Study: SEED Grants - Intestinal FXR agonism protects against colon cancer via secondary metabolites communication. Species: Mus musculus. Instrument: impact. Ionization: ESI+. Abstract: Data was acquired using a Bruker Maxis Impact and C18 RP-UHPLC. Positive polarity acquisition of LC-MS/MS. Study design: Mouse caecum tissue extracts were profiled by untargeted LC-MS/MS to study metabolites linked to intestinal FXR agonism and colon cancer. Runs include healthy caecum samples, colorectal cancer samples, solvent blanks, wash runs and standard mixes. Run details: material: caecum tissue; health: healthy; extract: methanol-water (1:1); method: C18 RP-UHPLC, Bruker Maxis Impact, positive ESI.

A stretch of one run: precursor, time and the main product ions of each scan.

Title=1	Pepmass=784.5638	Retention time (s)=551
# m/z,I
98.069,257
124.021,260
154.086,238
175.136,924
177.119,301
186.120,255
187.110,250
197.114,257
233.173,921
279.005,289
288.094,296
313.190,432
315.207,269
348.137,209
360.258,281
367.269,359
389.251,625
390.265,451
416.254,240
447.289,914
457.035,209
469.293,245
505.341,727
506.351,257
508.441,223
545.376,218
551.330,257
561.355,373
563.373,999
577.042,252
621.425,844
679.461,970
721.483,211
735.479,221
736.981,260
738.510,238

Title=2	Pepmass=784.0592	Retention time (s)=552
# m/z,I
173.995,299
176.133,299
210.132,728
218.087,241
242.856,290
244.165,620
255.159,628
262.209,349
268.821,252
284.820,246
312.286,246
313.209,241
326.845,274
332.223,216
334.284,241
339.163,274
371.256,213
389.254,833
425.293,227
445.275,241
447.292,933
460.275,244
500.726,244
505.332,999
524.502,310
555.360,219
561.363,238
563.368,327
582.748,235
599.437,232
621.424,817
679.463,434
680.460,216
737.503,418
738.510,324

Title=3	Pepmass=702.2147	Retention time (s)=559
# m/z,I
167.057,139
184.890,95
193.012,53
206.897,50
223.064,569
224.065,62
225.043,333
267.001,66
268.981,92
281.053,130
281.103,53
284.814,68
285.010,253
286.007,116
298.084,75
299.063,716
300.061,100
301.059,110
303.021,198
339.289,61
341.017,290
342.015,89
355.069,999
356.071,229
357.069,156
359.029,518
360.024,74
371.103,118
373.078,92
373.114,56
374.073,69
415.039,53
429.084,275
430.098,75
431.097,53
445.120,155

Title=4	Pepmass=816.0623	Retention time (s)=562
# m/z,I
80.949,39
115.076,75
117.092,86
118.092,36
119.963,41
133.993,36
157.123,37
175.135,102
183.076,38
184.887,37
190.902,71
193.127,36
233.168,37
284.814,62
291.216,55
313.205,46
331.206,73
373.154,43
389.250,81
390.248,42
437.703,35
447.287,55
447.321,36
499.121,35
505.336,92
506.352,51
563.360,44
564.374,50
617.042,35
621.423,73
655.559,45
673.108,41
679.456,75
737.505,39
778.557,41
816.059,999

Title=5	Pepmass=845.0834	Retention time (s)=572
# m/z,I
117.093,90
140.064,32
157.104,34
175.136,34
190.897,30
215.143,31
233.172,104
262.844,30
284.814,71
291.219,30
314.200,35
331.209,69
371.234,86
389.255,37
390.249,34
429.288,33
431.300,31
447.294,114
447.341,36
448.295,63
487.330,30
505.337,134
506.353,34
563.380,81
564.384,64
621.431,65
679.460,137
680.464,47
720.225,48
737.504,54
738.508,78
739.515,34
795.051,30
795.545,108
796.558,37
845.080,999

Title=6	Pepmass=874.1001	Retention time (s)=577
# m/z,I
115.079,57
117.094,56
117.121,52
157.122,64
162.908,45
175.136,55
177.121,41
233.175,124
245.170,47
331.209,60
366.386,42
389.258,76
390.256,74
422.232,40
429.942,42
430.288,54
445.276,39
447.293,136
448.297,74
501.049,42
503.329,40
504.321,39
505.328,193
532.649,41
561.368,49
563.378,123
564.376,56
604.426,40
621.423,95
673.380,41
679.453,178
737.506,125
738.500,90
795.540,173
796.559,43
874.108,999

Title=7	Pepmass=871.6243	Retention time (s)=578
# m/z,I
115.080,186
117.092,353
157.121,279
175.130,284
186.125,118
233.177,381
244.164,341
255.158,258
331.208,289
371.167,139
371.242,395
389.250,532
447.288,436
448.301,279
503.316,235
505.339,375
506.337,202
546.670,146
553.989,116
561.358,160
563.379,806
564.389,222
621.420,999
679.453,491
680.444,152
681.462,143
719.977,116
737.501,396
738.501,412
795.537,390
796.546,135
797.550,266
840.187,130
853.592,205
854.590,224
855.588,114

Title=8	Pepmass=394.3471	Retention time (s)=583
# m/z,I
131.001,31
134.096,217
158.961,39
177.026,28
224.071,30
251.166,35
269.189,29
317.314,39
322.194,35
322.257,334
323.252,61
354.020,36
394.345,999

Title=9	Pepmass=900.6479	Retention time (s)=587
# m/z,I
108.090,213
117.092,798
157.105,335
175.129,549
186.122,193
233.172,647
255.154,207
273.201,210
291.217,364
313.203,283
331.214,293
387.240,215
389.255,500
407.307,234
429.281,262
445.275,230
447.294,735
448.299,225
478.562,210
487.324,268
505.342,952
506.345,554
563.375,811
564.370,330
621.412,999
622.417,489
677.440,240
679.458,870
735.487,198
737.504,554
738.510,217
795.544,882
796.535,367
797.555,273
853.587,552
854.578,298

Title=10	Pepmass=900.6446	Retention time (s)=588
# m/z,I
97.065,183
117.092,588
157.099,168
157.122,398
175.137,566
186.124,407
233.175,717
251.194,198
270.702,161
291.216,539
313.200,192
331.213,335
389.251,556
429.285,181
447.290,606
503.331,306
505.339,658
506.336,166
563.374,957
564.377,172
616.452,187
621.422,818
622.437,404
623.425,168
677.442,165
679.467,999
680.456,422
732.538,189
736.478,172
737.498,729
738.517,317
795.550,919
796.544,361
853.581,344
854.596,309
900.640,204

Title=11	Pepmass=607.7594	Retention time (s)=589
# m/z,I
99.077,186
132.979,157
157.105,146
171.044,192
175.056,178
175.133,471
184.887,227
186.125,295
233.175,155
239.097,152
313.191,255
331.207,279
341.026,149
376.205,171
389.253,999
408.870,175
445.267,224
446.286,146
447.286,461
470.325,144
486.660,181
496.328,307
505.334,520
525.848,205
553.363,163
554.865,205
563.373,359
564.380,445
605.156,170
605.369,179

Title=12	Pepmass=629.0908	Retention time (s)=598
# m/z,I
117.088,107
264.016,61
284.815,63
313.198,153
322.202,86
331.213,81
335.260,67
342.219,126
355.071,70
371.242,73
380.243,161
389.247,196
390.253,81
400.264,76
409.266,83
409.769,89
438.288,97
439.293,88
447.299,221
448.297,72
467.298,98
467.812,60
496.324,208
505.333,375
525.350,78
545.369,78
545.412,82
563.370,280
564.389,105
621.417,268
622.419,111
629.090,999

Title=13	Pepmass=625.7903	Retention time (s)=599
# m/z,I
389.249,71
447.298,87
477.988,49
478.990,61
505.330,46
540.008,69
541.013,114
563.379,70
621.415,82
622.027,325
623.033,999
624.033,202

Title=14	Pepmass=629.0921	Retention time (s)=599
# m/z,I
156.953,78
184.886,66
203.040,61
234.180,115
245.941,64
265.081,60
286.009,81
313.195,146
331.214,118
380.246,70
380.752,72
389.248,234
400.255,66
409.260,81
427.239,77
429.279,96
439.282,76
446.287,87
447.293,320
467.333,85
487.314,180
496.355,64
496.824,115
503.337,71
505.333,276
506.342,58
554.358,90
554.896,61
563.365,182
564.373,136
603.422,68
612.428,116
621.413,212
622.440,86
629.094,999

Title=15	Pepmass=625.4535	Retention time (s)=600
# m/z,I
477.991,66
540.008,138
541.011,71
622.029,999
623.033,477

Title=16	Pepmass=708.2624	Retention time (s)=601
# m/z,I
589.272,40
651.208,132
653.208,60
667.239,999
667.738,62
668.239,430
669.234,499
670.238,109
685.241,76
708.269,42

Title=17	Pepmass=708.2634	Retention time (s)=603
# m/z,I
299.023,43
435.133,40
471.341,61
651.206,209
653.204,64
653.391,40
667.238,999
668.235,438
669.230,427
670.239,147
671.213,84
685.242,183
686.254,52
687.255,56
708.266,44

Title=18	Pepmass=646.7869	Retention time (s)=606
# m/z,I
117.090,175
175.131,520
176.068,335
191.058,157
233.168,156
255.157,161
284.814,252
291.223,189
329.197,185
331.206,398
351.724,345
387.233,228
389.251,885
409.264,261
409.764,163
438.296,370
447.295,829
448.307,358
467.813,207
496.328,217
503.331,191
505.335,999
525.358,157
525.847,153
563.376,447
564.382,184
578.507,324
579.501,152
603.415,210
621.418,882
622.418,163

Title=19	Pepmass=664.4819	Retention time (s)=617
# m/z,I
117.091,170
136.064,275
157.122,164
162.051,125
175.131,191
175.148,145
178.910,104
186.124,125
284.822,117
313.200,158
331.206,227
351.219,128
371.236,225
380.256,224
389.249,341
409.767,181
429.284,126
438.278,99
447.294,639
458.311,118
467.312,282
467.815,184
480.659,103
496.329,150
503.321,104
505.332,294
506.340,256
554.366,100
554.877,120
563.378,999
564.374,133
621.418,470
622.021,210
622.421,381
661.448,200
661.945,106

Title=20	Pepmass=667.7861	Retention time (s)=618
# m/z,I
117.092,115
151.119,46
175.132,120
176.146,59
233.174,93
313.204,95
331.210,83
371.237,54
380.241,143
389.252,217
409.268,124
429.284,54
438.286,102
438.779,45
447.297,142
467.305,109
467.802,53
496.326,119
497.349,58
505.328,185
525.854,67
545.360,90
555.373,45
562.356,43
563.376,223
564.386,60
603.398,86
621.423,215
622.032,54
622.422,77
667.786,999

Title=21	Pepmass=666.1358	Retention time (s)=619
# m/z,I
117.091,201
157.121,150
158.969,150
175.134,511
291.211,165
313.196,320
331.207,243
332.204,174
371.247,159
380.247,183
389.250,638
409.266,327
409.765,212
438.290,325
447.291,999
449.296,153
467.302,286
467.820,308
496.332,237
496.839,290
503.323,207
505.333,790
506.334,246
516.339,163
525.333,195
525.845,169
545.375,247
554.361,227
563.374,484
564.383,221
583.404,184
603.412,185
621.416,581
622.026,201
622.421,280
641.938,185

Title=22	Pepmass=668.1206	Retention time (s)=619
# m/z,I
115.075,160
117.095,347
186.120,170
233.179,108
251.185,149
291.217,110
331.214,333
371.236,164
380.247,188
389.257,619
390.250,146
409.265,120
410.280,134
447.293,792
448.296,139
487.312,129
487.839,141
496.327,159
503.316,142
505.339,282
525.852,160
526.358,116
539.859,117
553.855,120
554.365,214
562.362,143
563.373,403
564.381,199
583.393,131
612.913,162
621.414,264
622.027,202
623.421,107
661.978,124
668.121,999

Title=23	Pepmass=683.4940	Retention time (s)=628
# m/z,I
101.100,184
117.091,288
137.106,155
138.061,134
157.098,145
175.131,420
228.814,178
233.173,343
255.155,233
371.242,143
380.252,206
387.232,165
389.251,824
409.285,145
429.280,154
447.293,690
448.294,146
467.806,220
487.331,144
496.321,381
499.789,140
505.343,519
506.329,155
525.351,235
525.856,141
526.366,154
554.372,240
560.496,233
563.370,397
564.386,241
565.382,198
621.426,732
622.420,486
640.911,141
679.462,999
680.468,391

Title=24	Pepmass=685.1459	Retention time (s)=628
# m/z,I
82.947,145
87.040,162
117.090,146
157.106,156
175.132,181
190.898,175
233.176,240
255.153,190
313.196,252
314.196,201
351.733,153
371.239,160
380.247,319
389.250,440
408.261,253
409.274,535
437.768,145
438.289,580
438.792,198
447.293,544
467.327,215
487.330,151
496.323,404
505.333,545
525.341,201
545.367,146
554.360,146
563.379,393
564.389,227
583.392,324
583.895,231
621.413,999
622.419,448
670.445,146
679.461,757
680.482,397

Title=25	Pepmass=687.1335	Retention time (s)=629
# m/z,I
117.090,84
117.119,49
175.132,56
192.071,48
233.175,91
322.204,49
351.224,99
379.254,58
380.740,56
389.251,149
401.006,56
409.271,129
409.764,76
438.290,192
438.789,88
447.294,143
448.294,77
467.302,97
467.811,100
496.328,69
505.335,183
506.341,103
525.347,59
525.853,62
546.363,54
553.870,56
554.382,66
554.861,68
563.374,207
563.437,56
583.890,70
603.415,61
621.415,121
679.466,101
680.455,69
687.138,999

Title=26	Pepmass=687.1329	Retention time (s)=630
# m/z,I
115.080,67
167.137,49
175.132,85
190.904,50
203.055,46
244.174,56
291.222,52
313.194,63
331.217,54
332.213,56
371.241,49
380.252,97
387.234,64
390.254,64
400.253,49
438.281,117
438.788,146
447.286,100
448.300,136
467.313,133
496.330,86
496.846,66
505.336,115
506.333,88
525.341,89
525.853,54
526.850,69
545.347,53
554.377,49
563.383,76
583.393,59
621.416,61
622.417,80
679.467,91
680.471,87
687.134,999

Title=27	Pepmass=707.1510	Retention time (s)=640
# m/z,I
117.094,130
220.011,164
233.175,200
351.221,149
366.015,134
379.893,131
389.255,362
390.248,178
409.259,289
409.771,152
429.783,144
439.281,166
447.280,393
447.320,133
449.302,138
496.327,227
497.339,141
505.324,247
525.347,207
525.841,348
551.323,160
562.381,134
563.374,477
583.403,200
607.400,180
619.412,136
621.430,197
622.424,133
640.424,144
641.449,176
661.454,131
664.479,159
669.948,130
679.448,193
684.848,133
707.143,999

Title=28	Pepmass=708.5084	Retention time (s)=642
# m/z,I
119.005,55
162.051,52
176.066,105
227.878,54
239.140,57
257.922,52
271.159,48
291.239,48
313.006,51
313.201,53
380.255,62
383.134,50
409.261,108
438.298,65
439.199,270
467.810,74
495.267,635
495.854,56
496.267,268
496.832,72
497.270,65
551.270,49
551.330,912
552.340,301
553.335,99
592.347,48
607.395,639
608.396,420
609.398,107
663.456,999
664.458,210
680.462,57
681.450,52
706.147,430
706.483,876
706.813,420

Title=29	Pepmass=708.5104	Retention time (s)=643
# m/z,I
439.201,183
495.266,956
496.269,365
497.271,69
551.326,999
552.331,365
607.387,884
608.394,286
609.393,54
663.453,401
664.452,183
665.464,57
706.148,164
706.483,135
706.811,123

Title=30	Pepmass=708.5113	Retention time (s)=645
# m/z,I
383.142,46
439.205,154
440.207,45
495.266,961
496.268,222
497.267,57
551.327,999
552.334,246
553.336,80
607.390,657
608.392,309
609.393,77
663.453,421
664.457,194
665.457,60
706.163,47
706.487,75
706.812,47

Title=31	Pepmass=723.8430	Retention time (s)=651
# m/z,I
97.060,213
115.076,287
117.091,290
148.082,193
157.119,317
175.132,313
176.134,243
186.133,222
226.943,208
233.175,311
269.997,243
273.696,204
291.217,375
331.209,614
342.218,253
371.164,213
371.247,229
380.248,506
389.240,396
400.258,364
429.284,357
438.286,631
438.782,336
447.293,593
449.300,251
467.319,222
467.803,389
487.319,195
496.340,193
503.310,248
505.336,542
506.334,405
554.369,257
563.379,517
621.419,938
679.458,999

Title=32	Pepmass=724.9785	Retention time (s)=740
# m/z,I
582.016,80
602.029,67
663.945,52
681.954,109
683.952,253
684.960,40
685.954,58
701.962,999
702.961,202
703.959,420
704.971,50
711.953,116

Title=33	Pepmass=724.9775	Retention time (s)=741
# m/z,I
582.014,43
602.027,52
637.944,40
681.950,66
683.954,206
685.954,85
701.962,999
702.965,155
703.959,330
711.959,108
713.957,62

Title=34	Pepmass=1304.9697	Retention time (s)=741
# m/z,I
683.952,174
685.948,53
701.961,999
702.964,140
703.957,370
711.953,75
1304.966,190

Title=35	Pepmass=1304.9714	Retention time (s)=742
# m/z,I
683.950,223
684.953,42
685.948,85
701.961,999
702.967,184
703.958,399
704.962,54
711.957,153
713.951,54
1304.970,210
